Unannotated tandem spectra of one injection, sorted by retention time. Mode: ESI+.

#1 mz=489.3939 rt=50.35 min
99.0959/178; 113.1336/109; 127.1165/91; 141.0906/433; 155.1930/113
166.9098/132; 169.2002/70; 183.0939/293; 289.1685/999; 303.2342/248
307.1777/572; 317.2421/315; 321.2293/112; 331.2040/414; 335.1912/90
349.3110/352; 471.4691/250; 472.2744/348

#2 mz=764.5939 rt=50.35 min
183.9683/473; 578.6024/48; 579.6525/219; 623.5164/999; 666.5237/376
706.5559/372; 746.4720/57

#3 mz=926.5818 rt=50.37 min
271.2062/58; 283.0060/60; 383.1779/143; 586.6891/64; 644.4064/177
662.2344/95; 666.5090/999; 684.5660/99; 685.6909/59; 732.6575/329
754.6171/65; 852.1812/79; 865.6691/70; 868.6586/81; 883.4731/78
907.8230/99; 908.8873/75; 909.7563/74

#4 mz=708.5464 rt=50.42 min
184.0731/999; 185.0767/274; 186.0774/119

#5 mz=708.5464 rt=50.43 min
183.9958/999; 185.0183/279; 186.0040/171

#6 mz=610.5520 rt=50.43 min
149.0449/166; 183.7894/52; 221.0844/264; 238.8403/51; 239.0939/120
262.2485/69; 281.0508/136; 285.0102/284; 299.0608/169; 342.1363/60
355.0698/999; 369.0718/53; 400.9854/71; 418.9851/81; 462.1496/52
496.0954/50; 556.3071/56; 588.4210/61

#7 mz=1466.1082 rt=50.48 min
732.6837/883; 733.6201/999; 734.5664/214; 746.6118/133; 747.6078/157
915.6024/40; 916.6345/67

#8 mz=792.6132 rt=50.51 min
183.9578/528; 593.3215/41; 605.5555/90; 606.6096/46; 607.6252/173
609.5173/116; 612.7239/68; 630.6929/58; 651.6617/161; 694.5087/300
733.5004/999; 734.5835/237; 754.6663/58; 774.6422/189; 775.5759/50

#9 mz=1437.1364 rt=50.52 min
704.6136/54; 705.6235/674; 719.6614/56; 732.5410/940; 733.5531/67
746.5372/99; 915.6245/999; 916.6013/106

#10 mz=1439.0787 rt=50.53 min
705.7512/202; 706.6169/858; 707.6169/286; 720.6890/140; 721.6626/51
732.5906/999; 733.6122/587; 734.6182/82; 746.6517/125; 747.6395/63
889.6879/43; 915.7079/269; 916.6807/394; 917.6432/98; 1379.0817/40

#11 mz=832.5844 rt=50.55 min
184.0240/999; 745.5874/105; 772.6001/80; 773.6503/63; 814.5776/40

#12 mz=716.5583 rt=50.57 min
183.9908/999; 716.5647/260

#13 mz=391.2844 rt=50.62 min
70.9688/92; 149.1558/78; 195.0780/528; 249.2303/360; 259.7065/143
293.2110/187; 315.2362/153; 325.2029/180; 326.3078/116; 331.2798/163
335.1544/425; 363.2420/570; 373.3988/999

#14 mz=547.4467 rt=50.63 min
189.1195/51; 193.0357/61; 219.1499/13; 247.1248/20; 371.1667/29
379.2653/30; 383.3984/72; 421.4919/31; 459.4787/46; 504.7168/126
528.6971/90; 529.6194/52; 530.5229/239; 547.4547/999

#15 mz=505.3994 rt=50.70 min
123.0192/49; 234.1581/86; 280.8073/67; 321.2921/49; 327.2956/48
351.1942/82; 355.0358/96; 358.0214/121; 363.3215/172; 373.2664/51
445.2255/57; 447.3203/231; 449.2324/59; 475.9408/140; 487.4296/999
488.2988/671

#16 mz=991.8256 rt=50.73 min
470.0525/195; 585.2786/256; 611.3774/239; 613.3813/286; 667.5948/333
735.6960/233; 754.9486/366; 775.7457/212; 820.6295/319; 879.9683/999
898.4441/294; 903.7959/434; 910.4756/284; 929.6522/207; 936.7212/214
954.2119/288; 973.7212/457; 974.5927/326

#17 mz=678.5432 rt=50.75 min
184.0038/999; 661.4823/111

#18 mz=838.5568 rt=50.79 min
207.9467/147; 456.3519/112; 478.4222/101; 526.6155/231; 542.5139/92
554.2557/87; 611.6774/123; 653.4005/999; 655.5377/745; 661.4883/103
697.7214/93; 740.7103/380; 751.2961/386; 778.5167/239; 779.4244/691
781.1132/86; 810.0251/96; 820.6932/398

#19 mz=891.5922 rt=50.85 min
478.6660/169; 586.5270/173; 625.3467/158; 631.7218/680; 639.3061/156
708.6505/292; 728.8448/288; 754.7081/326; 755.4647/350; 794.0247/263
815.6169/327; 831.6348/255; 832.7622/368; 833.7278/478; 855.5038/236
863.8711/235; 873.0326/210; 873.7463/999

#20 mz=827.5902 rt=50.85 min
92.9899/47; 104.1070/460; 128.8755/50; 184.0731/804; 205.0586/47
205.2387/52; 240.8215/50; 242.0108/58; 259.9504/57; 305.0089/90
305.9803/999; 351.1082/63; 355.0318/58; 360.2645/49; 527.2598/178
650.6786/57; 708.4365/112; 802.8775/54

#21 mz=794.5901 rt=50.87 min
184.1141/179; 611.4575/999; 612.5366/105; 614.6543/47; 632.6528/59
735.5441/293; 776.5424/42; 785.0358/47

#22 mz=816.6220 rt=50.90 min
184.0715/999; 211.0861/102; 458.2242/122; 459.5187/78; 476.3911/68
518.1952/135; 533.0692/116; 534.7175/68; 562.3668/116; 633.4339/80
697.4010/67; 718.5984/308; 756.7737/98; 757.5194/723; 758.2318/256
760.5754/640; 770.6858/81; 798.6849/440

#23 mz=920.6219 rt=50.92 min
255.1186/137; 406.3912/130; 476.4337/157; 548.5045/134; 554.3584/114
636.1678/139; 780.5339/106; 808.9011/111; 831.8330/107; 843.5925/179
861.7178/453; 862.7347/117; 879.5405/106; 884.8167/121; 889.5289/999
902.7837/420; 903.5535/124; 905.7842/110

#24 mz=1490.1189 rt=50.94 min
732.5876/927; 733.6899/52; 746.5944/145; 758.6110/999; 772.6765/155
915.6068/62; 941.6757/48; 1431.2272/49

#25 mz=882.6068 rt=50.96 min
184.0985/130; 307.1115/113; 476.3852/336; 478.4234/120; 504.3219/99
599.8207/162; 627.6639/108; 628.4818/137; 647.9641/127; 723.6483/96
780.7819/123; 795.5193/213; 821.5532/118; 822.5192/619; 823.6393/288
864.1001/235; 864.9441/380; 882.6089/999

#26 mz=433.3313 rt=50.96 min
98.9842/999; 149.0232/64; 208.9528/226; 210.9499/308; 212.9462/41
320.9184/71

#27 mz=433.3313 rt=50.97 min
121.0852/146; 155.0489/354; 208.9743/64; 238.0728/190; 321.0570/999
321.9266/194; 323.0073/887; 345.2498/198; 359.2991/380; 377.3329/504
387.3192/229; 415.3899/513

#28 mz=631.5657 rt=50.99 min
135.1426/25; 161.1665/13; 163.1877/22; 175.1685/21; 191.1280/20
249.2167/25; 263.2968/17; 267.2666/61; 273.2386/31; 291.2124/108
293.2127/31; 329.3170/17; 341.3041/32; 347.2424/224; 375.1909/15
557.6300/71; 575.7066/18; 631.5732/999

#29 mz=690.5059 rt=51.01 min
184.0921/881; 226.0828/61; 306.2356/59; 351.2552/83; 407.4238/310
426.5058/136; 517.3706/247; 549.5709/999; 579.5737/116; 587.5615/58
618.2037/196; 629.9554/142; 634.5905/211; 647.7123/163; 648.5735/98
654.4721/116; 668.5195/81; 672.6080/140

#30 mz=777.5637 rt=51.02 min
124.9994/59; 184.0730/999; 185.0769/118; 191.0232/69; 587.2701/92
667.2380/197

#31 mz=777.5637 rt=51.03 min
184.0924/529; 371.3308/285; 430.2094/239; 489.3298/492; 539.4091/999
575.2216/463; 591.6068/195; 605.5997/260; 679.5850/359; 715.1359/124
721.7258/149; 757.3344/728; 759.0244/356; 759.8315/129

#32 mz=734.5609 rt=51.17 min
184.0413/999; 185.0434/288; 186.0250/124; 482.4340/44

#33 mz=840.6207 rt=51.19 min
184.0289/197; 207.9670/72; 305.9279/142; 503.3732/72; 510.5241/69
558.2942/376; 655.5972/999; 657.5448/170; 668.6509/370; 698.3013/77
699.6306/305; 742.5610/95; 755.5438/857; 758.2601/81; 780.5818/164
781.6102/469; 822.5820/853; 823.4503/197

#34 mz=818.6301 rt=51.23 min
184.0545/999; 221.1578/110; 265.1351/106; 491.3010/104; 518.3772/253
522.3681/199; 551.5076/112; 579.3696/151; 635.6984/139; 646.7892/222
720.7412/143; 727.8171/149; 731.5688/106; 758.8676/335; 759.6976/847
763.5287/120; 800.7170/138; 801.6511/283

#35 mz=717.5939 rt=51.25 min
183.9976/999; 184.8999/129; 247.2492/46; 266.2490/67; 296.1064/50
482.3135/77; 518.7126/58; 566.4757/189; 643.7889/81; 675.4817/68
682.8302/75; 699.7201/77; 700.6858/146; 709.5962/108

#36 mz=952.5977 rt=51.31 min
313.3701/168; 443.1289/194; 610.4208/131; 692.5603/999; 696.9421/128
700.5959/137; 734.4111/149; 749.8032/157; 758.7974/645; 783.7538/174
787.4244/167; 842.4048/142; 853.5837/156; 876.8474/165; 892.5758/137
895.0950/145; 934.7103/539; 935.7734/263

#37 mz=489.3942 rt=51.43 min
127.1256/299; 137.1819/319; 335.2537/193; 401.0063/999; 401.8761/776
445.1948/632; 448.5283/324; 472.3078/922; 477.1969/475; 478.0316/651
480.1740/323

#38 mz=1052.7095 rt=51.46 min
230.1552/598; 269.2542/502; 475.1758/256; 636.5444/272; 656.9248/347
725.2983/475; 754.7266/333; 770.5820/274; 780.4803/366; 790.1049/275
796.5052/609; 845.2693/689; 858.4800/447; 969.7787/282; 992.6011/582
1020.6426/389; 1034.7887/999; 1035.4708/551

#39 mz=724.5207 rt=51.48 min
359.2728/266; 360.3063/275; 361.3528/260; 364.2015/889; 365.2060/999
366.2323/669; 583.5109/56; 599.6689/51; 600.6072/90; 626.4886/494
665.4413/265; 695.5751/45; 705.7153/76; 706.5869/443; 707.5488/132

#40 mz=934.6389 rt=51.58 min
287.0703/488; 309.2896/349; 552.4429/181; 651.5244/378; 674.6193/202
678.3959/231; 760.6409/182; 822.4330/255; 837.3093/275; 848.6433/245
874.4563/817; 875.5013/341; 876.7119/240; 878.7704/222; 899.9557/203
907.2994/180; 916.8394/999; 917.6005/271

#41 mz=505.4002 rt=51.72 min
201.1888/143; 217.2606/132; 247.1848/139; 321.3215/137; 322.2068/160
336.0921/202; 363.1025/290; 369.2921/323; 375.3617/134; 382.8954/233
385.3731/178; 408.4073/240; 445.5361/165; 449.4211/237; 469.7169/262
487.5112/999; 491.1025/414; 497.0296/975

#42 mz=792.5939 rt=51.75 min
183.9956/999; 607.6898/124; 651.5660/160

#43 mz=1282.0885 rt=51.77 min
673.1146/254; 701.0647/974; 1222.0664/58; 1263.6752/74; 1265.1487/999

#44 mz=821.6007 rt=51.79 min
184.0730/999; 185.0771/98; 637.4241/59; 638.4278/552; 765.3834/141

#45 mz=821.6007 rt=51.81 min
184.0726/188; 466.8710/44; 497.4258/58; 499.4171/55; 575.6246/47
636.5619/55; 637.5057/183; 638.4252/999; 639.5411/862; 723.6071/130
760.5917/45; 761.4570/137; 762.5032/396; 763.4954/367; 765.5879/255
766.4285/101; 804.0267/118; 804.6685/59

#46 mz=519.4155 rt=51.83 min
165.0513/96; 311.3423/873; 413.1837/487; 463.0261/304; 501.4115/999

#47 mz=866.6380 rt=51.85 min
184.1186/36; 384.3659/66; 606.2172/35; 607.2615/109; 609.3998/54
683.5520/47; 741.5271/43; 776.5565/43; 781.7155/35; 807.7211/154
820.7855/61; 823.6847/41; 847.8530/71; 848.6389/154; 851.0927/95
852.2052/91; 861.7396/41; 866.6434/999

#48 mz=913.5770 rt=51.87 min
282.9733/605; 631.6237/272; 653.5666/999; 671.7188/56

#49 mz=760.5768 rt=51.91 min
183.9908/999; 184.9844/243; 185.9949/105

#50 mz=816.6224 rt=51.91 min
184.1187/715; 185.1792/115; 205.0662/71; 369.3616/60; 505.3831/102
525.5276/56; 527.4604/68; 560.4241/82; 629.8021/158; 631.6600/999
633.6151/106; 675.6716/325; 695.6422/133; 718.5149/451; 756.7247/245
757.6331/538; 758.4728/114; 798.7935/382

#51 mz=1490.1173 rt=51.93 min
732.5866/996; 746.6027/124; 758.6053/999; 772.6169/149; 915.6760/53
941.7284/68; 1431.2516/72

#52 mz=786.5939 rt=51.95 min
184.0546/999; 185.0737/124; 186.0188/84; 503.1864/149; 505.3000/73
508.3519/45

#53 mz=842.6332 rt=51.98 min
184.0001/999; 556.5262/45; 782.4948/46; 824.5924/59

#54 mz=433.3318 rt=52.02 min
98.9843/999; 149.0233/53; 208.9531/241; 210.9500/338; 212.9472/45
320.9184/66

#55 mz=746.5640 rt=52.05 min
183.9984/999; 522.5328/47; 538.3185/152; 596.0391/41; 622.6729/286
623.5393/290; 699.9395/92; 712.4679/114; 729.8214/51

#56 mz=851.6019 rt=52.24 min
180.9837/49; 184.0731/999; 185.0773/78; 273.7802/55; 318.0848/52
435.1991/66; 446.4300/55; 489.4831/77; 515.4211/54; 540.7628/53
743.5417/74; 753.5627/312; 797.3611/52; 802.1602/52; 833.1299/58

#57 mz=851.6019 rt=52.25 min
296.1468/299; 479.2648/283; 485.3445/254; 563.9375/478; 568.1193/664
569.5314/374; 642.1848/290; 668.4486/347; 729.6998/325; 753.6633/999
764.7043/265; 791.7510/568; 792.6992/896; 807.6345/435; 808.5262/279
822.2985/347; 832.8250/467; 833.9401/789

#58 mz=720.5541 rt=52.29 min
184.0115/999; 184.9240/49; 478.3166/48; 597.5807/352

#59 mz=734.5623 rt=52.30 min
183.9718/999; 185.0433/197; 186.0040/68

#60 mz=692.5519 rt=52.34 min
166.0086/51; 184.0036/999; 184.9949/202; 186.1048/68; 451.3521/106
481.4831/47; 546.7224/71; 555.4364/45; 674.4948/84; 683.0762/54
692.5432/940

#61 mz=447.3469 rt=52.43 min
99.0594/99; 141.0693/772; 148.9802/54; 288.2453/95; 289.1077/999
307.2634/334

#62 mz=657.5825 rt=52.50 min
173.1155/21; 204.0999/20; 205.0801/50; 261.1966/24; 267.2935/40
292.1345/21; 299.2035/102; 317.2282/40; 341.2639/155; 345.2732/22
355.3480/24; 366.1606/38; 367.2972/42; 373.3014/283; 393.3742/20
583.5645/41; 601.5930/30; 657.5917/999

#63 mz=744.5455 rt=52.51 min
183.9842/573; 185.0795/41; 601.6351/120; 602.6549/209; 603.5558/999
684.5552/96; 685.6392/116; 701.5803/51

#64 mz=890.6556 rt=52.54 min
384.2619/62; 464.4168/86; 548.6537/91; 608.4668/66; 633.4136/84
690.6565/63; 705.7518/200; 707.4384/328; 746.5648/72; 791.6943/80
802.7090/64; 803.6615/114; 808.7667/116; 831.6350/999; 835.6027/108
872.0371/86; 872.6813/889; 873.5901/90

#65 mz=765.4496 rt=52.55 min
120.9661/75; 164.0081/203; 184.0729/99; 327.1740/114; 345.1843/52
501.2032/45; 602.5215/75; 623.4991/76; 624.5033/159; 667.4708/999
722.4809/50

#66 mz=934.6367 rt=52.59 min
502.2470/101; 609.0732/69; 621.4111/60; 635.1947/84; 800.5480/83
859.1312/76; 872.6967/80; 874.5840/64; 875.5742/189; 876.5133/177
878.6372/367; 879.5872/999; 890.8684/60; 902.7067/66; 904.2578/74
905.4546/78; 916.7223/196; 925.1530/103

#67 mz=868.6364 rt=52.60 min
184.0559/999; 305.9607/376; 464.5622/202; 479.2278/111; 490.4779/275
502.2444/167; 505.4338/121; 584.2537/308; 586.2933/169; 612.2826/119
626.2733/122; 682.6410/159; 683.5978/200; 808.4885/855; 809.5442/505
839.8258/110; 850.6188/496; 851.5681/140

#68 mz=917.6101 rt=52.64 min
435.4339/159; 527.4323/166; 547.2662/162; 591.4717/264; 634.2069/176
661.2822/198; 675.9138/342; 759.8550/249; 852.6566/238; 857.7234/352
858.6007/385; 859.5774/203; 871.9740/321; 882.3754/449; 899.0365/604
899.8116/999; 900.9579/527; 915.6161/260

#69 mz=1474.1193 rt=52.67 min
690.5950/796; 704.6035/111; 716.6389/249; 732.5844/60; 758.5959/241
772.7173/47; 784.5894/999; 798.7424/174; 873.6874/40; 967.7749/77
1415.2083/57

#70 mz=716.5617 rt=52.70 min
184.0494/999; 185.1363/67; 575.6469/71; 679.5543/51

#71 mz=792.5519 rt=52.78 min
184.0459/238; 606.6014/42; 607.6074/196; 651.5823/999

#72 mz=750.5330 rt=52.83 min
184.0095/54; 364.2598/929; 365.2648/999; 366.2501/398; 385.2948/252
386.2621/417; 387.2609/234; 609.5399/76; 731.5800/115; 732.5657/244

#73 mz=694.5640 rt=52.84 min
184.0730/999; 185.0766/264; 186.0774/118

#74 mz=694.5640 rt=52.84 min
183.9932/999; 184.9996/305; 186.0003/133

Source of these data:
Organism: Homo sapiens
Acquired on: LTQ Orbitrap Velos
Study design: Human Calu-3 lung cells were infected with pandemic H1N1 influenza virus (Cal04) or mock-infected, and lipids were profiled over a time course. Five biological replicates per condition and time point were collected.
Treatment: pandemic H1N1 influenza virus (Cal04)
Extract: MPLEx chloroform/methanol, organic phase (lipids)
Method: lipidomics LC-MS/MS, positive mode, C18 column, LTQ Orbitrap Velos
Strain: Calu-3
Material: cultured lung cells, lipid extract
Time: 0 h
Dataset: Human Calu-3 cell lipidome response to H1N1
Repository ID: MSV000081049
